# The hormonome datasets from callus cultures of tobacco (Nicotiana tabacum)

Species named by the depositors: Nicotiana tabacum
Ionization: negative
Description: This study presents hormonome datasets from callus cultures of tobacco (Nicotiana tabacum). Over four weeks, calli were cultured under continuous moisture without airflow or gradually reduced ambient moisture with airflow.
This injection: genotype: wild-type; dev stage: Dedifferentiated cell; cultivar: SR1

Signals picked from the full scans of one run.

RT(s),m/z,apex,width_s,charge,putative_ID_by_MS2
459,137.020,2.0e4,6,-,
465,137.044,1.2e3,10,-,
465,136.999,1.1e3,21,-,
466,137.097,8.1e2,4,-,
468,137.024,1.9e5,18,-,
468,140.986,3.1e4,9,-,
470,137.020,2.6e3,3,-,
470,140.986,3.9e4,3,-,
472,141.017,3.6e4,19,-,
472,137.097,7.6e2,3,-,
473,137.020,2.4e3,5,-,
473,140.986,3.8e4,2,-,
473,141.092,1.2e4,9,-,
474,137.061,1.5e4,5,-,
475,137.036,3.7e3,5,-,
475,140.986,3.7e4,2,-,
478,136.974,1.3e3,5,-,
479,141.042,3.0e3,3,-,
480,141.031,4.8e3,8,-,
481,137.019,2.0e3,2,-,
482,141.050,1.3e6,8,-,
483,137.018,4.9e3,3,-,
483,137.004,1.9e3,17,-,
483,141.070,3.1e3,2,-,
484,137.007,2.4e3,2,-,
484,137.053,6.2e2,2,-,
484,141.031,4.7e3,37,-,
485,141.060,1.1e3,3,-,
486,137.024,1.6e6,8,-,
488,137.043,3.7e3,3,-,
488,137.004,3.1e3,4,-,
489,137.040,2.7e3,3,-,
489,140.994,5.3e2,3,-,
491,137.010,1.5e3,3,-,
491,140.986,3.8e4,6,-,
491,137.035,3.0e3,2,-,
492,137.044,1.6e3,9,-,
493,140.986,4.3e4,5,-,
494,137.061,4.7e3,7,-,
494,136.991,2.0e3,12,-,
496,137.036,2.8e3,9,-,
497,137.097,4.6e3,7,-,
502,137.019,1.1e3,2,-,
502,140.986,3.8e4,6,-,
502,141.056,1.5e4,24,-,
503,137.029,8.6e2,2,-,
504,141.002,1.2e3,5,-,
504,137.036,2.8e3,5,-,
507,140.986,3.7e4,4,-,
507,137.036,2.8e3,15,-,
507,137.049,2.0e3,6,-,
507,137.018,1.0e3,3,-,
509,137.052,2.0e3,6,-,
511,141.067,7.5e2,3,-,
513,137.097,1.7e3,6,-,
513,137.018,9.5e2,3,-,
514,137.044,9.3e2,4,-,
515,136.991,1.7e3,15,-,
515,137.029,6.4e2,2,-,
516,137.019,1.4e3,3,-,
516,140.986,4.4e4,4,-,
517,141.050,1.1e4,3,-,
518,141.092,1.8e4,6,-,
518,137.030,8.5e2,3,-,
519,136.999,1.2e3,5,-,
519,137.097,7.9e2,4,-,
520,141.050,1.1e4,3,-,
521,141.019,1.8e4,58,-,
521,141.031,3.7e3,3,-,
521,136.991,1.8e3,3,-,
521,141.056,1.0e4,5,-,
523,349.095,1.7e4,4,-,
524,349.114,2.9e4,6,-,
524,347.089,2.9e5,5,-,
528,347.147,9.6e3,5,-,
528,349.223,1.6e3,4,-,
530,349.187,3.9e5,5,-,
532,347.102,1.3e5,5,-,
533,349.151,4.7e5,8,-,
534,347.172,9.3e5,6,-,
536,349.081,1.5e3,2,-,
538,349.105,5.7e4,9,-,
539,347.125,1.4e5,5,-,
540,347.102,1.5e5,5,-,
541,349.070,1.9e3,2,-,
541,347.190,2.4e4,5,-,
542,349.186,3.0e5,7,-,
543,347.079,5.3e3,10,-,
543,349.163,2.2e6,5,-,
545,347.162,4.7e4,9,-,
548,347.135,7.3e4,10,-,
549,347.089,5.5e4,16,-,
550,347.115,4.1e4,12,-,
553,349.094,2.6e6,4,-,
553,347.199,1.3e3,2,-,
555,349.015,1.6e3,3,-,
558,347.172,3.7e5,6,-,
559,349.177,1.2e4,8,-,
561,347.161,1.6e4,10,-,
561,349.162,4.4e3,7,-,
564,347.125,4.2e6,5,-,
565,349.131,1.4e5,5,-,
566,349.141,2.7e4,8,-,
569,346.995,8.2e4,48,-,
569,349.115,2.5e4,8,-,
570,347.114,1.7e5,3,-,
573,179.108,1.9e3,5,-,
575,179.083,1.1e3,5,-,
577,178.958,6.8e2,4,-,
579,179.088,2.8e4,5,-,
583,179.119,1.1e4,5,-,
585,179.026,7.3e2,2,-,
586,174.049,2.0e3,12,-,
589,179.002,8.4e2,3,-,
590,174.085,9.0e4,6,-,
591,178.978,4.5e4,30,-,
593,174.122,4.2e3,5,-,
596,179.014,4.5e4,14,-,
597,174.020,3.6e3,29,-,
600,179.056,7.7e3,34,-,
600,179.083,1.1e3,5,-,
602,179.108,1.4e3,9,-,
603,178.999,5.0e3,119,-,
605,179.035,1.9e5,11,-,
607,179.048,9.1e4,6,-,
608,174.041,2.4e3,19,-,
609,179.083,1.3e3,6,-,
613,179.010,1.0e4,35,-,
613,179.002,6.3e3,6,-,
617,179.046,2.1e3,6,-,
618,179.119,1.1e4,5,-,
618,174.093,8.2e2,4,-,
619,174.097,2.3e3,5,-,
623,173.987,2.6e3,6,-,
624,174.122,5.6e3,7,-,
626,179.072,3.5e4,9,-,
628,179.060,2.6e3,5,-,
633,174.049,1.7e3,17,-,
634,174.028,1.2e3,9,-,
636,179.088,3.4e5,8,-,
640,174.085,4.1e4,8,-,
642,178.978,2.2e4,10,-,
643,174.056,2.5e4,7,-,C10H8NO2-
644,179.056,7.9e3,26,-,
647,179.108,2.3e3,7,-,
654,179.046,1.9e3,18,-,
655,178.994,3.3e3,119,-,
657,179.082,8.1e2,3,-,
657,179.020,6.8e2,2,-,
663,174.020,4.0e3,23,-,
663,174.056,1.6e4,18,-,C10H8NO2-
664,179.061,1.7e3,9,-,
665,179.088,1.3e3,3,-,
665,174.028,6.5e2,3,-,
667,174.085,2.5e4,7,-,
668,179.046,2.4e3,6,-,
670,174.077,7.5e3,6,-,
670,178.978,2.6e4,24,-,
673,174.122,1.8e4,12,-,
673,179.071,3.7e5,7,-,
675,179.046,1.6e3,5,-,
677,179.056,6.4e3,19,-,
679,179.045,1.7e3,3,-,
683,174.077,9.8e2,7,-,
683,179.035,6.3e5,8,-,
686,179.108,1.8e3,7,-,
688,179.087,5.8e2,2,-,
691,269.077,8.6e4,3,-,
694,269.103,4.3e4,13,-,
694,269.212,6.1e3,179,-,
694,263.041,2.5e3,7,-,
697,263.056,1.8e4,9,-,
697,269.139,1.2e5,14,-,
698,263.140,1.1e3,2,-,
699,269.124,9.6e2,2,-,
702,263.104,5.7e3,8,-,
702,269.049,3.9e3,4,-,
703,263.092,2.6e4,11,-,
705,263.035,3.5e3,19,-,
705,269.249,1.8e3,8,-,
706,269.047,1.1e3,5,-,
707,263.140,1.6e3,7,-,
708,269.077,2.7e3,8,-,
708,269.059,1.7e3,6,-,
709,269.150,4.0e3,8,-,
712,263.041,1.9e3,6,-,
713,263.069,1.9e3,10,-,
716,263.140,1.4e3,4,-,
717,269.139,2.2e5,9,-,
719,269.124,2.3e3,8,-,
719,263.112,4.9e3,9,-,
722,269.077,8.2e4,5,-,
724,269.167,4.4e3,6,-,
724,263.150,1.7e4,10,-,
724,269.124,1.1e3,3,-,
727,269.093,1.0e4,5,-,
727,269.115,2.5e3,4,-,
727,269.249,1.8e3,6,-,
728,269.067,1.8e3,3,-,
729,263.129,1.1e5,6,-,
732,269.103,2.0e5,9,-,
733,263.076,6.3e4,8,-,
735,263.041,1.6e3,5,-,
736,269.176,1.9e4,5,-,
738,269.124,3.1e3,8,-,
740,263.150,8.9e5,5,-,
740,269.249,1.5e3,10,-,
743,269.093,2.7e4,4,-,
744,262.976,2.9e3,19,-,
745,269.046,5.4e3,6,-,
745,263.035,1.9e3,3,-,
745,269.159,8.5e3,5,-,
747,263.104,1.4e4,7,-,
749,263.041,2.2e3,15,-,
750,263.035,2.2e3,5,-,
750,263.069,1.6e3,12,-,
750,263.140,1.3e3,3,-,
750,269.150,6.0e3,5,-,
750,269.115,8.8e2,3,-,
754,269.067,2.2e3,10,-,
754,263.035,1.6e3,3,-,
756,263.092,8.2e4,5,-,
757,263.077,4.5e4,8,-,
758,269.159,1.6e3,3,-,
758,269.078,2.5e3,5,-,
761,269.059,2.2e3,4,-,
762,263.069,3.5e3,7,-,
762,269.150,7.8e3,9,-,
765,269.103,4.3e4,8,-,
767,269.046,1.7e3,5,-,
768,263.035,2.0e3,5,-,
768,262.976,1.6e3,13,-,
773,263.129,3.7e4,4,-,
774,269.176,1.8e4,11,-,
776,263.077,3.4e4,8,-,
777,269.130,6.5e4,5,-,
779,269.103,4.4e4,8,-,
779,263.165,1.9e4,4,-,
782,263.069,1.6e3,3,-,
782,269.006,1.8e3,4,-,
784,269.166,8.6e5,5,-,
785,263.085,1.4e3,3,-,
787,269.175,2.4e4,7,-,
787,263.129,8.0e5,5,-,
788,269.119,3.5e3,5,-,
788,269.025,4.0e3,8,-,
788,269.248,1.2e3,4,-,
789,263.041,4.7e3,12,-,
789,262.976,1.1e3,4,-,
790,263.025,2.1e3,4,-,
791,269.139,2.0e5,6,-,
792,263.069,1.5e3,3,-,
793,263.105,5.9e3,13,-,
793,269.067,2.0e3,13,-,
795,263.165,2.8e3,5,-,
795,269.248,1.6e3,2,-,
796,263.035,2.7e3,6,-,
796,268.999,3.2e4,6,-,
798,269.123,2.0e3,5,-,
801,269.124,2.1e3,3,-,
802,263.068,1.1e3,4,-,
804,269.115,6.8e3,9,-,
805,269.176,2.5e4,7,-,
805,269.159,4.5e3,8,-,
806,263.069,1.6e3,9,-,
808,263.140,9.9e2,3,-,
811,268.999,1.6e4,6,-,
812,269.249,1.5e3,3,-,
813,269.151,2.2e3,5,-,
814,269.082,3.1e3,9,-,
820,269.114,1.0e4,10,-,
821,263.069,2.4e3,8,-,
821,263.105,5.0e3,8,-,
822,263.140,1.0e3,5,-,
823,262.988,7.7e3,6,-,
824,269.168,1.1e3,3,-,
824,263.077,4.8e4,9,-,
825,268.998,2.0e3,6,-,
825,269.005,1.3e3,8,-,
826,269.129,1.4e3,2,-,
826,263.096,4.9e4,5,-,
830,263.140,1.5e3,6,-,
831,263.165,9.7e2,2,-,
832,269.082,1.8e4,5,-,
834,269.123,1.8e3,3,-,
836,263.069,1.1e3,6,-,
837,263.041,1.9e3,2,-,
838,269.139,7.8e5,6,-,
838,263.150,1.0e4,12,-,
840,263.106,6.4e3,6,-,
840,263.165,2.7e3,6,-,
840,263.035,2.0e3,3,-,
840,269.059,1.9e3,5,-,
841,269.082,1.4e3,2,-,
842,263.068,1.7e3,4,-,
843,263.041,2.0e3,5,-,
844,269.005,1.1e3,4,-,
845,268.999,6.9e3,6,-,
845,269.082,1.5e3,3,-,
849,263.086,1.4e3,5,-,
851,269.082,1.9e3,3,-,
852,269.114,8.4e2,2,-,
852,263.035,1.4e3,5,-,
853,263.069,1.4e3,3,-,
853,269.123,1.0e3,2,-,
855,269.067,1.3e3,2,-,
857,269.176,1.2e5,7,-,
860,269.082,1.6e3,5,-,
860,263.140,1.2e3,5,-,
861,263.069,1.0e3,2,-,
861,269.249,1.4e3,2,-,
863,263.069,1.2e3,2,-,
865,268.999,1.9e3,7,-,
865,263.006,1.7e4,6,-,
865,269.067,1.5e3,2,-,
866,263.041,2.4e3,15,-,
866,269.088,1.0e4,70,-,
866,269.006,1.3e3,4,-,
868,263.140,3.5e3,6,-,
868,263.105,3.1e3,5,-,
869,269.082,1.3e3,2,-,
871,209.061,1.7e3,3,-,
871,209.013,9.8e2,2,-,
872,209.056,1.3e3,4,-,
874,214.088,1.2e3,5,-,
874,214.063,9.5e2,4,-,
874,209.101,1.2e3,8,-,
876,208.985,1.5e3,17,-,
876,214.117,1.4e5,6,-,
878,209.056,1.5e3,4,-,
879,209.155,1.2e3,6,-,
881,214.145,2.8e5,6,-,
883,214.072,1.3e3,5,-,
883,209.101,9.0e2,4,-,
884,214.088,2.1e3,9,-,
885,209.067,1.1e4,149,-,
885,209.013,1.5e3,2,-,
886,214.036,1.0e3,4,-,
890,214.150,3.3e3,5,-,
892,214.003,1.8e3,11,-,
893,214.063,1.4e3,4,-,
893,209.014,1.4e3,5,-,
893,209.101,8.7e3,8,-,
894,214.088,9.5e2,3,-,
896,209.155,1.6e3,9,-,
896,214.109,2.0e4,8,-,
897,208.985,1.2e3,6,-,
900,214.080,7.7e2,3,-,
901,214.063,1.2e3,4,-,
902,209.013,1.3e3,5,-,
902,208.940,2.9e3,13,-,
903,209.057,1.6e3,25,-,
906,209.082,3.6e4,10,-,
909,208.985,2.0e3,4,-,
909,214.117,7.7e4,6,-,
911,214.149,1.1e6,7,-,
913,214.072,1.1e3,6,-,
913,214.003,2.0e3,5,-,
913,209.119,1.2e5,8,-,
918,214.072,1.1e3,3,-,
920,209.101,1.1e3,11,-,
921,214.146,8.9e3,4,-,
925,214.088,1.2e5,7,-,
929,214.003,1.8e3,10,-,
933,214.036,1.4e3,3,-,
933,214.080,8.5e2,2,-,
935,214.080,1.0e3,2,-,
935,214.063,1.6e3,9,-,
936,209.057,1.7e3,18,-,
939,214.081,9.3e2,5,-,
942,209.082,1.8e4,10,-,
942,214.063,1.5e3,14,-,
944,209.021,1.1e3,3,-,
945,214.072,8.5e2,3,-,
947,214.154,1.4e3,2,-,
948,214.003,1.5e3,2,-,
955,209.101,3.7e5,8,-,
955,214.036,1.4e3,5,-,
960,214.181,1.4e3,4,-,
961,209.030,6.6e2,3,-,
961,214.150,1.1e3,10,-,
962,214.072,1.1e3,11,-,
964,214.088,1.1e3,4,-,
965,214.036,1.1e3,4,-,
967,214.088,9.9e2,2,-,
968,209.101,7.4e5,8,-,
968,209.082,3.1e5,7,-,
971,214.109,2.8e3,16,-,
972,214.154,1.2e3,4,-,
973,214.080,9.1e2,3,-,
978,209.005,6.1e3,149,-,
980,209.014,1.3e3,4,-,
981,214.072,1.2e3,10,-,
981,214.036,9.3e2,3,-,
981,214.003,1.9e3,16,-,
983,214.063,1.6e3,14,-,
985,214.154,1.3e3,9,-,
986,209.155,2.6e3,12,-,
986,209.013,1.3e3,8,-,
987,214.088,2.4e3,14,-,
